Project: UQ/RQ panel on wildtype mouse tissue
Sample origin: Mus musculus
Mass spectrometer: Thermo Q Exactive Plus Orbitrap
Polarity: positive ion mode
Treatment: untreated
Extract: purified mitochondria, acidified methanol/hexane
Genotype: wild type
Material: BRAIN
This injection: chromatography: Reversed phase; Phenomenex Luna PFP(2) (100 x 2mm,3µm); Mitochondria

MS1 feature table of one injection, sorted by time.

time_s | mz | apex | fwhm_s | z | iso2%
256 | 725.512 | 7.0e4 | 3 | - | -
256 | 710.465 | 3.8e4 | 4 | - | -
256 | 675.509 | 3.6e4 | 7 | - | -
256 | 666.566 | 3.2e4 | 5 | - | -
256 | 655.375 | 3.1e4 | 7 | - | -
256 | 850.660 | 3.1e4 | 4 | - | -
256 | 960.702 | 2.6e4 | 6 | - | -
257 | 615.637 | 7.7e4 | 10 | - | -
257 | 868.669 | 6.4e4 | 18 | - | -
257 | 753.510 | 5.4e4 | 14 | - | -
257 | 861.502 | 5.2e4 | 12 | - | -
257 | 687.395 | 5.1e4 | 4 | - | -
257 | 631.626 | 5.0e4 | 14 | - | -
257 | 840.680 | 4.9e4 | 7 | - | -
257 | 669.419 | 4.8e4 | 10 | - | -
257 | 818.595 | 4.7e4 | 4 | - | -
257 | 633.641 | 4.5e4 | 18 | - | -
257 | 854.568 | 4.4e4 | 6 | - | -
257 | 866.666 | 4.2e4 | 4 | - | -
257 | 951.651 | 4.0e4 | 9 | - | -
257 | 731.421 | 4.0e4 | 11 | - | -
257 | 781.094 | 3.9e4 | 6 | - | -
257 | 961.702 | 2.8e4 | 6 | - | -
257 | 953.701 | 2.4e4 | 6 | - | -
258 | 727.434 | 6.7e4 | 2 | - | -
258 | 640.545 | 5.9e4 | 12 | - | -
258 | 879.599 | 5.5e4 | 10 | - | -
258 | 863.628 | 5.2e4 | 8 | - | -
258 | 816.621 | 5.1e4 | 6 | - | -
258 | 879.287 | 3.0e4 | 10 | 1 | -
258 | 882.139 | 2.3e4 | 7 | - | -
258 | 732.550 | 8.3e4 | 10 | - | -
258 | 601.468 | 5.5e4 | 5 | - | -
258 | 745.591 | 4.9e4 | 7 | - | -
258 | 685.532 | 4.3e4 | 7 | - | -
258 | 671.514 | 3.4e4 | 8 | - | -
258 | 897.164 | 2.9e4 | 17 | - | -
258 | 853.129 | 2.9e4 | 12 | - | -
258 | 918.168 | 2.7e4 | 8 | - | -
258 | 875.145 | 2.2e4 | 7 | - | -
259 | 684.553 | 6.6e4 | 15 | 1 | -
259 | 701.551 | 5.5e4 | 6 | - | -
259 | 622.545 | 5.3e4 | 10 | - | -
259 | 845.620 | 4.8e4 | 7 | - | -
259 | 815.605 | 4.8e4 | 9 | - | -
259 | 887.654 | 4.3e4 | 4 | - | -
259 | 886.694 | 4.1e4 | 7 | - | -
259 | 771.614 | 3.9e4 | 9 | - | -
259 | 991.679 | 3.6e4 | 4 | - | -
259 | 905.659 | 3.5e4 | 2 | - | -
259 | 961.692 | 3.0e4 | 9 | - | -
259 | 695.591 | 3.0e4 | 5 | - | -
259 | 845.105 | 2.4e4 | 12 | - | -
259 | 823.610 | 1.1e5 | 6 | - | -
259 | 644.499 | 1.1e5 | 21 | 1 | -
259 | 738.642 | 9.5e4 | 11 | - | -
259 | 818.603 | 8.8e4 | 3 | 1 | -
259 | 757.626 | 8.5e4 | 6 | - | -
259 | 642.506 | 8.1e4 | 6 | - | -
259 | 896.685 | 7.6e4 | 9 | - | -
259 | 608.554 | 7.5e4 | 4 | - | -
259 | 631.517 | 7.4e4 | 4 | - | -
259 | 873.640 | 6.9e4 | 5 | 2 | -
259 | 762.599 | 6.6e4 | 6 | - | -
259 | 859.640 | 6.2e4 | 4 | - | -
259 | 692.535 | 5.9e4 | 7 | - | -
259 | 829.620 | 5.8e4 | 10 | - | -
259 | 901.730 | 5.7e4 | 3 | - | -
259 | 785.586 | 5.7e4 | 4 | - | -
259 | 670.525 | 5.4e4 | 14 | - | -
259 | 689.522 | 5.3e4 | 16 | - | -
259 | 630.500 | 5.1e4 | 14 | - | -
259 | 920.712 | 4.7e4 | 7 | - | -
259 | 881.136 | 4.7e4 | 9 | - | -
259 | 729.562 | 4.7e4 | 12 | - | -
259 | 916.693 | 4.3e4 | 6 | - | -
259 | 753.499 | 4.2e4 | 7 | - | -
259 | 817.605 | 4.1e4 | 10 | - | -
259 | 972.749 | 3.8e4 | 10 | - | -
259 | 752.634 | 3.8e4 | 4 | - | -
259 | 930.697 | 3.8e4 | 4 | - | -
259 | 871.679 | 3.8e4 | 4 | - | -
259 | 947.706 | 3.6e4 | 4 | - | -
259 | 837.108 | 3.6e4 | 2 | - | -
259 | 892.699 | 3.4e4 | 8 | - | -
259 | 914.702 | 3.3e4 | 6 | - | -
259 | 952.712 | 3.3e4 | 8 | - | -
259 | 861.657 | 3.2e4 | 3 | - | -
259 | 954.724 | 3.2e4 | 4 | - | -
259 | 903.145 | 3.2e4 | 4 | - | -
259 | 974.749 | 3.2e4 | 9 | - | -
259 | 633.991 | 3.1e4 | 12 | - | -
259 | 983.729 | 3.1e4 | 5 | - | -
259 | 989.709 | 3.0e4 | 9 | - | -
259 | 941.739 | 2.9e4 | 9 | - | -
259 | 725.615 | 2.9e4 | 6 | - | -
259 | 913.713 | 2.9e4 | 11 | - | -
259 | 940.178 | 2.8e4 | 6 | - | -
259 | 910.168 | 2.7e4 | 7 | - | -
260 | 704.523 | 8.5e4 | 6 | - | -
